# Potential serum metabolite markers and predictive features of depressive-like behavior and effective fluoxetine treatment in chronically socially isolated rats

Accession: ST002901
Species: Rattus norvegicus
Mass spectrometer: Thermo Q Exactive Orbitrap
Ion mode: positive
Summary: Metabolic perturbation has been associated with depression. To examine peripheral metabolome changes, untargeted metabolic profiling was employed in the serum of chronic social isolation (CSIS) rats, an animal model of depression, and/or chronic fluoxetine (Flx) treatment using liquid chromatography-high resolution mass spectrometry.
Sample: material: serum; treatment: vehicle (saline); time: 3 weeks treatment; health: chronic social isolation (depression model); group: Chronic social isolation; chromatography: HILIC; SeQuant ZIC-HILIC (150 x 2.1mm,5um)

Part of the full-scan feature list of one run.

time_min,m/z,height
3.86,122.0963,1.9e5
3.92,147.0915,1.4e6
3.92,77.0377,8.6e5
3.92,71.9895,8.0e5
3.92,636.2690,7.8e5
3.92,120.0805,7.7e5
3.92,257.1124,6.8e5
3.92,152.0496,4.5e5
3.92,220.1028,4.1e5
3.92,118.0649,3.9e5
3.92,191.0629,3.8e5
3.92,149.0708,3.0e5
3.92,79.0532,2.1e5
3.92,91.9503,1.4e5
3.97,115.0500,1.8e6
3.97,286.1024,6.7e5
3.97,103.0531,6.6e5
3.97,112.0503,5.5e5
3.97,106.0642,3.0e5
3.97,91.0531,1.7e5
3.97,65.0379,1.4e5
4.03,90.0548,1.0e6
4.03,60.0446,6.6e5
4.03,83.0581,5.8e5
4.03,130.0648,1.6e5
4.08,128.0619,1.6e6
4.08,151.0306,1.2e6
4.08,239.0895,1.2e6
4.08,153.0695,9.5e5
4.08,115.0532,9.5e5
4.08,129.0696,9.3e5
4.08,60.0230,9.3e5
4.08,237.1054,8.9e5
4.08,115.0540,8.3e5
4.08,141.0099,7.9e5
4.08,140.0260,6.9e5
4.08,400.3777,5.9e5
4.08,154.0774,5.7e5
4.08,168.0806,5.7e5
4.08,116.0613,4.8e5
4.08,143.0853,3.6e5
4.08,248.0833,2.8e5
4.08,177.0463,2.7e5
4.08,143.0072,2.3e5
4.08,142.0230,2.0e5
4.08,162.0549,1.2e5
4.08,170.0960,1.1e5
4.13,219.0945,1.7e6
4.13,241.0935,1.5e6
4.13,356.3515,7.5e5
4.13,240.1126,6.6e5
4.13,144.0932,4.1e5
4.13,130.0775,3.3e5
4.13,114.0104,2.8e5
4.13,137.0141,2.8e5
4.13,152.0617,2.4e5
4.13,83.0557,1.7e5
4.24,517.3299,1.5e6
4.24,267.1157,6.9e5
4.24,418.3882,6.9e5
4.24,402.1306,6.5e5
4.24,482.2924,3.1e5
4.24,522.2851,1.6e5
4.24,227.0832,1.1e5
4.24,83.0515,1.0e5
4.24,222.1847,8.4e4
4.24,410.2652,4.6e4
4.29,150.0548,7.8e5
4.29,500.3031,7.2e5
4.29,464.2819,6.4e5
4.29,230.1749,4.6e5
4.29,205.1333,4.3e5
4.29,531.3089,2.4e5
4.29,235.0893,1.7e5
4.29,174.0759,1.3e5
4.29,132.0806,1.2e5
4.29,272.2582,1.1e5
4.29,184.0601,1.0e5
4.29,490.1914,9.4e4
4.29,219.1124,9.2e4
4.29,647.3373,7.3e4
4.29,139.1228,5.8e4
4.29,244.2266,5.8e4
4.29,79.9897,4.5e4
4.29,222.0677,4.0e4
4.35,232.1542,1.6e5
4.35,505.1925,1.5e5
4.35,197.0740,1.1e5
4.35,120.0807,1.1e5
4.35,63.2740,9.8e4
4.35,146.0599,9.1e4
4.35,83.0803,4.7e4
4.35,211.1077,4.4e4
4.35,256.0917,2.5e4
4.41,253.0863,2.3e5
4.41,256.2626,1.7e5
4.41,137.0456,1.5e5
4.41,79.5736,8.6e4
4.41,242.0115,7.0e4
4.41,236.0217,6.0e4
4.41,363.9589,5.8e4
4.41,96.0573,3.3e4
4.41,86.0234,3.3e4
4.46,188.2007,1.3e6
4.46,68.5672,1.3e5
4.46,265.1286,1.2e5
4.46,304.1286,8.6e4
4.46,247.0382,8.1e4
4.46,462.4136,6.1e4
4.46,229.1183,6.1e4
4.46,252.0915,4.5e4
4.46,244.2630,4.1e4
4.46,100.1119,3.9e4
4.46,416.1091,2.6e4
4.52,400.1148,7.3e5
4.52,60.0446,5.6e5
4.52,127.0121,3.6e5
4.52,132.0442,3.3e5
4.52,423.2299,1.9e5
4.52,178.1335,1.9e5
4.52,343.3394,1.1e5
4.52,368.3516,1.1e5
4.52,202.1434,9.7e4
4.52,61.0414,6.5e4
4.52,278.2107,6.2e4
4.52,272.1232,5.3e4
4.52,161.1070,4.9e4
4.52,372.3462,4.8e4
4.52,136.1119,3.4e4
4.52,133.0632,2.9e4
4.57,334.2943,6.1e5
4.57,449.2456,4.4e5
4.57,138.1274,3.3e5
4.57,329.1093,2.9e5
4.57,279.1154,2.9e5
4.57,402.3203,2.1e5
4.57,196.1692,1.7e5
4.57,423.1937,1.3e5
4.57,434.3827,1.3e5
4.57,267.1334,8.3e4
4.57,285.1434,7.9e4
4.57,186.2214,7.0e4
4.57,178.1223,2.9e4
4.57,204.0866,2.2e4
4.63,175.0863,9.0e5
4.63,239.1204,3.8e5
4.63,268.1032,1.9e5
4.63,480.2767,6.7e4
4.63,418.3155,6.1e4
4.63,600.3728,5.7e4
4.63,134.0671,5.6e4
4.63,310.1580,4.8e4
4.63,440.3725,4.6e4
4.69,248.0693,9.5e5
4.69,151.0863,7.3e5
4.69,708.1404,5.2e5
4.69,478.1050,4.4e5
4.69,118.0649,4.0e5
4.69,150.1275,3.7e5
4.69,231.0428,2.8e5
4.69,312.1294,2.4e5
4.69,498.2873,2.3e5
4.69,106.0650,2.3e5
4.69,151.1227,1.6e5
4.69,461.0784,1.5e5
4.69,515.3140,1.3e5
4.69,180.0877,1.2e5
4.69,135.0570,1.2e5
4.69,462.2662,1.0e5
4.69,317.1851,8.8e4
4.69,221.1279,8.1e4
4.69,157.0758,7.6e4
4.69,230.2112,7.4e4
4.69,133.0521,7.0e4
4.69,691.1138,5.7e4
4.69,117.0571,5.4e4
4.69,214.0163,5.3e4
4.69,364.0951,4.3e4
4.69,116.0493,4.1e4
4.69,218.1384,3.1e4
4.69,330.1652,3.0e4
4.69,378.0777,2.7e4
4.69,122.0842,2.6e4
4.69,89.0707,2.3e4
4.69,92.0368,2.2e4
4.74,144.9819,1.2e6
4.74,88.0392,6.0e5
4.74,374.2891,5.8e5
4.74,74.0964,5.3e5
4.74,406.3517,4.2e5
4.74,134.0542,2.3e5
4.74,136.0391,2.1e5
4.74,297.1007,1.4e5
4.74,331.2120,1.4e5
4.74,154.0496,1.3e5
4.74,134.0640,1.3e5
4.74,245.0913,1.2e5
4.74,134.0531,9.9e4
4.74,234.0060,8.4e4
4.74,131.0449,7.8e4
